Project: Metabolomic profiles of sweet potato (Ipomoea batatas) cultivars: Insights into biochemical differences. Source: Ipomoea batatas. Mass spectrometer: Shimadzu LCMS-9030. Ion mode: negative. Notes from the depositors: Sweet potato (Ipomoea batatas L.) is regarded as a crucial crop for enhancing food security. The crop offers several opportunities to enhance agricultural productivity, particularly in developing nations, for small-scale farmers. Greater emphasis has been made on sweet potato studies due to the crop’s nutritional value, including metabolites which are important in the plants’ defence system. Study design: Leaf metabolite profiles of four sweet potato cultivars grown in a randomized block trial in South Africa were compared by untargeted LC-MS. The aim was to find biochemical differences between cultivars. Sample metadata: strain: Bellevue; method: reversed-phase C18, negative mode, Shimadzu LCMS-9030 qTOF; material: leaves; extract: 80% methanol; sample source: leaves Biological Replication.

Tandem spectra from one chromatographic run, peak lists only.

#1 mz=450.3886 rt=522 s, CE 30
moderate (5 to 25%)	282.3551	281.2489
major (over 25%)	282.2524

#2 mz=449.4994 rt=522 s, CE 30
major (over 25%)	281.2490

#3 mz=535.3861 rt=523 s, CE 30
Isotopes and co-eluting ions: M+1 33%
major (over 25%)	489.3823	117.5282

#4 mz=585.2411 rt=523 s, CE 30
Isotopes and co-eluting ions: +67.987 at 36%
major (over 25%)	449.2682	281.2492

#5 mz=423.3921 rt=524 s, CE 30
moderate (5 to 25%)	167.0110
major (over 25%)	255.2331

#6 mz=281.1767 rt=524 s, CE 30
major (over 25%)	278.9984

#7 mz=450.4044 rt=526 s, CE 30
moderate (5 to 25%)	281.2492
major (over 25%)	282.2523

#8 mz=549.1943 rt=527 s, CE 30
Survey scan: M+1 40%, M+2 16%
major (over 25%)	549.1974	281.2471	210.9094	196.8940	194.9140	193.9073	178.8850	164.9052

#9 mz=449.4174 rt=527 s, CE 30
major (over 25%)	281.2490

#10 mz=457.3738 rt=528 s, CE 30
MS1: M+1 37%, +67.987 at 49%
major (over 25%)	457.3745	385.3154

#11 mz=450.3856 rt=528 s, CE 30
moderate (5 to 25%)	282.3547	281.2484
major (over 25%)	282.2524

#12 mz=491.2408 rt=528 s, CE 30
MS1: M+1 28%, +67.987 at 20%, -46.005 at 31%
minor (up to 5%)	185.0213
moderate (5 to 25%)	167.0110
major (over 25%)	255.2334

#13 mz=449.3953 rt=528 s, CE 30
major (over 25%)	281.2489

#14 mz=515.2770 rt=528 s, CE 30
moderate (5 to 25%)	353.2504	279.2344	191.0587	173.0454
major (over 25%)	347.2603

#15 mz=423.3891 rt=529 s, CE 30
moderate (5 to 25%)	167.0114
major (over 25%)	255.2333

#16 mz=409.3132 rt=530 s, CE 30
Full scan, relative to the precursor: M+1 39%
moderate (5 to 25%)	335.2400
major (over 25%)	409.3115

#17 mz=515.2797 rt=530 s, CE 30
moderate (5 to 25%)	279.2335	191.0557	173.0462	135.0465
major (over 25%)	347.2593

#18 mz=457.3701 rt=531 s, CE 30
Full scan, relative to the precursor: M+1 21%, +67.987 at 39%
moderate (5 to 25%)	345.7579	331.2661	313.2545
major (over 25%)	457.3712	385.3141

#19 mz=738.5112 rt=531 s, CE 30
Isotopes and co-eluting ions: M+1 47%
major (over 25%)	738.5130	279.2336

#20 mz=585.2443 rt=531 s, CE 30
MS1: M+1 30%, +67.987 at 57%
major (over 25%)	449.2656	281.2495

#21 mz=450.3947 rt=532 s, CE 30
major (over 25%)	282.2526	281.2490

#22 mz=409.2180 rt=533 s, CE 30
moderate (5 to 25%)	393.2803	353.2533
major (over 25%)	409.2140	335.2382

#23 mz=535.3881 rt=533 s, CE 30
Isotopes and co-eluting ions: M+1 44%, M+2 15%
major (over 25%)	224.1346

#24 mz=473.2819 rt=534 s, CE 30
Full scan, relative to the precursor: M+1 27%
minor (up to 5%)	205.1595
major (over 25%)	473.2830

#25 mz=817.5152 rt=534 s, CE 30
minor (up to 5%)	464.4770	320.0503	289.9245
major (over 25%)	817.5120

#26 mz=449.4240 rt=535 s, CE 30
minor (up to 5%)	281.3540	167.0113
major (over 25%)	281.2489

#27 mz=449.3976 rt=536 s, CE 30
minor (up to 5%)	167.0113
major (over 25%)	281.2489

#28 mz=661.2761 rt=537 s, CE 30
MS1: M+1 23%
moderate (5 to 25%)	661.2749
major (over 25%)	433.2357	171.0067	152.9959

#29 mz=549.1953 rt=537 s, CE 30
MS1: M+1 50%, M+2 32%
moderate (5 to 25%)	329.9289
major (over 25%)	281.2504	193.9075	178.8856	164.9039

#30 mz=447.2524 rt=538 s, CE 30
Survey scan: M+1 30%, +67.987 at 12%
major (over 25%)	279.2336

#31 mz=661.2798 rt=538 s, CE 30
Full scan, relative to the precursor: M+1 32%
moderate (5 to 25%)	433.2384
major (over 25%)	661.2800	171.0058	152.9960

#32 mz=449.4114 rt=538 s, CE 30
moderate (5 to 25%)	167.0111
major (over 25%)	281.2487

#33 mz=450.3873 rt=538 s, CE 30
minor (up to 5%)	167.0106
moderate (5 to 25%)	281.2491
major (over 25%)	282.2520

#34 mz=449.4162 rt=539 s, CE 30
minor (up to 5%)	281.3510	167.0114
major (over 25%)	281.2489

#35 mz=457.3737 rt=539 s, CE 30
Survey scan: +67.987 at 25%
moderate (5 to 25%)	385.9238	313.2570
major (over 25%)	457.3718	385.3152

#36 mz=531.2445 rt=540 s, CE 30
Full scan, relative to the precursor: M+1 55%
moderate (5 to 25%)	281.2513
major (over 25%)	531.2433

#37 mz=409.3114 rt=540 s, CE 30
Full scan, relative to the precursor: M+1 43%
moderate (5 to 25%)	335.2401
major (over 25%)	409.3119

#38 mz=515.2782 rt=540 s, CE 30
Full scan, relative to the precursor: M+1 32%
minor (up to 5%)	191.0546
moderate (5 to 25%)	279.2335	173.0444
major (over 25%)	347.2596

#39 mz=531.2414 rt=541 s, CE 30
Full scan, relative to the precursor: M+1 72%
moderate (5 to 25%)	305.1365	281.2479	234.9715	216.9612
major (over 25%)	531.2447

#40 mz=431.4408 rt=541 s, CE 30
minor (up to 5%)	389.3074	135.0445
moderate (5 to 25%)	161.0243
major (over 25%)	117.0342

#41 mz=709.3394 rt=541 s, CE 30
minor (up to 5%)	347.2617	279.3335
moderate (5 to 25%)	517.2944	447.2493	349.2730	193.0489
major (over 25%)	279.2334

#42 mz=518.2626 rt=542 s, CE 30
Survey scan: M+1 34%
moderate (5 to 25%)	450.2694	167.0107
major (over 25%)	282.2517	281.2497

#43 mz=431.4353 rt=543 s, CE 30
minor (up to 5%)	135.0448
moderate (5 to 25%)	389.3064	161.0239
major (over 25%)	117.0342

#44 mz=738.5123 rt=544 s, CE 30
moderate (5 to 25%)	298.0103
major (over 25%)	738.5143	279.2328

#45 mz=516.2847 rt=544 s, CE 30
major (over 25%)	348.2643	347.2596

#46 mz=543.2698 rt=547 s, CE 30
moderate (5 to 25%)	420.3422
major (over 25%)	307.2643

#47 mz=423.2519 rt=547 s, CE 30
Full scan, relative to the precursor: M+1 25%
major (over 25%)	255.2328

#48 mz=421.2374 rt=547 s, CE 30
major (over 25%)	185.0219

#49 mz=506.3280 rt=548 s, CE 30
major (over 25%)	506.3244	152.9955

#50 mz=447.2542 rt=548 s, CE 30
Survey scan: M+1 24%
major (over 25%)	279.2336

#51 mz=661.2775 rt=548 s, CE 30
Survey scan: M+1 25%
major (over 25%)	171.0062	152.9956

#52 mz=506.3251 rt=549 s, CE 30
moderate (5 to 25%)	152.9955
major (over 25%)	506.3256

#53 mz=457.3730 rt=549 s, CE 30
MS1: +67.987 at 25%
minor (up to 5%)	415.3284	161.0259
moderate (5 to 25%)	313.2574
major (over 25%)	457.3742	385.3167	117.0341

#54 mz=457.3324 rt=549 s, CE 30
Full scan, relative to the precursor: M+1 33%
moderate (5 to 25%)	367.3028	313.2543
major (over 25%)	457.3344	385.3144	117.0342

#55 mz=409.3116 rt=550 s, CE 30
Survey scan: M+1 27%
major (over 25%)	409.3123

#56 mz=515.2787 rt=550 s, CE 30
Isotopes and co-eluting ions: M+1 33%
moderate (5 to 25%)	279.2347	191.0592	179.0350
major (over 25%)	347.2606

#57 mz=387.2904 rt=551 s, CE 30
major (over 25%)	387.2908	145.0288

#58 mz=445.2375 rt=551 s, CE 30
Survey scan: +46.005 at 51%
major (over 25%)	277.2175

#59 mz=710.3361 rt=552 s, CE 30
moderate (5 to 25%)	710.3425	447.2544	350.2819	349.2758
major (over 25%)	280.2367	279.2337	193.0500

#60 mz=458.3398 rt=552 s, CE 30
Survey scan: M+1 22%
moderate (5 to 25%)	162.0267	118.0382
major (over 25%)	458.3372	386.3174	117.0347

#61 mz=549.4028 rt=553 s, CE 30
major (over 25%)	130.5635

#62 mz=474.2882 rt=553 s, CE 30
major (over 25%)	474.2869

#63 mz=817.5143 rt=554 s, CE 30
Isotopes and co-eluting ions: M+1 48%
minor (up to 5%)	244.3934
major (over 25%)	817.5113

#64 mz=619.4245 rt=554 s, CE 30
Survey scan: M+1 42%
major (over 25%)	176.4433

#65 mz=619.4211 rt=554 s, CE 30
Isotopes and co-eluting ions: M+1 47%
major (over 25%)	163.6378

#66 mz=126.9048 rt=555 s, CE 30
major (over 25%)	126.9034

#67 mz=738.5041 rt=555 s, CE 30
major (over 25%)	738.5013	279.2306	278.2243

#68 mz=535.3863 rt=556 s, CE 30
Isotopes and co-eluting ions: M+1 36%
major (over 25%)	489.3787

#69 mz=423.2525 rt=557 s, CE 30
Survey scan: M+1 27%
major (over 25%)	255.2325

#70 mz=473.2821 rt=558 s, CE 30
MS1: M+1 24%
major (over 25%)	473.2833

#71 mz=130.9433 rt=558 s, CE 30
major (over 25%)	100.9333

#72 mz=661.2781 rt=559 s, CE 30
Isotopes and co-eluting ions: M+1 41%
major (over 25%)	661.2791	433.2317	171.0058	152.9950

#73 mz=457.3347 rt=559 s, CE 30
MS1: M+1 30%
moderate (5 to 25%)	313.2573	295.2459	161.0255
major (over 25%)	457.3329	385.3155	117.0344

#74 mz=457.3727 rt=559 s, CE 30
minor (up to 5%)	295.2436
moderate (5 to 25%)	313.2572
major (over 25%)	457.3726	385.3153	117.0345

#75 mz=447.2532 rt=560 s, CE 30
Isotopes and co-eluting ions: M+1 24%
major (over 25%)	279.2332

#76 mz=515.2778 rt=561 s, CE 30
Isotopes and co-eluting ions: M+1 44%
moderate (5 to 25%)	279.2340	191.0534	179.0321	173.0457	135.0445
major (over 25%)	347.2607

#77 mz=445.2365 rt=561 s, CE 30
major (over 25%)	277.2175

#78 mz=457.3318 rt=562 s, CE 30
moderate (5 to 25%)	457.3315	367.3065	313.2584	117.0337
major (over 25%)	385.3151

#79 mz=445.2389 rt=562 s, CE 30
moderate (5 to 25%)	276.3960	201.2446
major (over 25%)	277.2167

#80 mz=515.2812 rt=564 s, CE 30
moderate (5 to 25%)	191.0558	179.0355	167.0094
major (over 25%)	347.2593	279.2312

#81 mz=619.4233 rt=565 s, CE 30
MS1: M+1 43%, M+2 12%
major (over 25%)	159.5147

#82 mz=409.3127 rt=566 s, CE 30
moderate (5 to 25%)	314.0400
major (over 25%)	409.3116

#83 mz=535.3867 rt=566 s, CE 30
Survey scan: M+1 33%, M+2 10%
major (over 25%)	489.3793

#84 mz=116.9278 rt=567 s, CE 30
major (over 25%)	100.9248

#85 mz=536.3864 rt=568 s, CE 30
major (over 25%)	471.0463

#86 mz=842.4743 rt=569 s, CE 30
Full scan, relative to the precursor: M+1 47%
major (over 25%)	130.9443	100.9325

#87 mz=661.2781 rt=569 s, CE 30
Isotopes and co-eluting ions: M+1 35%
moderate (5 to 25%)	412.5205
major (over 25%)	433.2359	171.0075	152.9955

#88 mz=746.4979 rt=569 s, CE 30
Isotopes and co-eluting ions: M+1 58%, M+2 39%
moderate (5 to 25%)	707.2120	687.3395
major (over 25%)	746.4979	710.5206	530.4612

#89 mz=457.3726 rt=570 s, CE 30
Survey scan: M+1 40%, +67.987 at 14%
minor (up to 5%)	367.3036
moderate (5 to 25%)	457.3719	313.2575
major (over 25%)	385.3162

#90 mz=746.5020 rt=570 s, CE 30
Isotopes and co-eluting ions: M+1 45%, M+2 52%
major (over 25%)	710.5233

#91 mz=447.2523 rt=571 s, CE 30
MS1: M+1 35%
major (over 25%)	279.2326
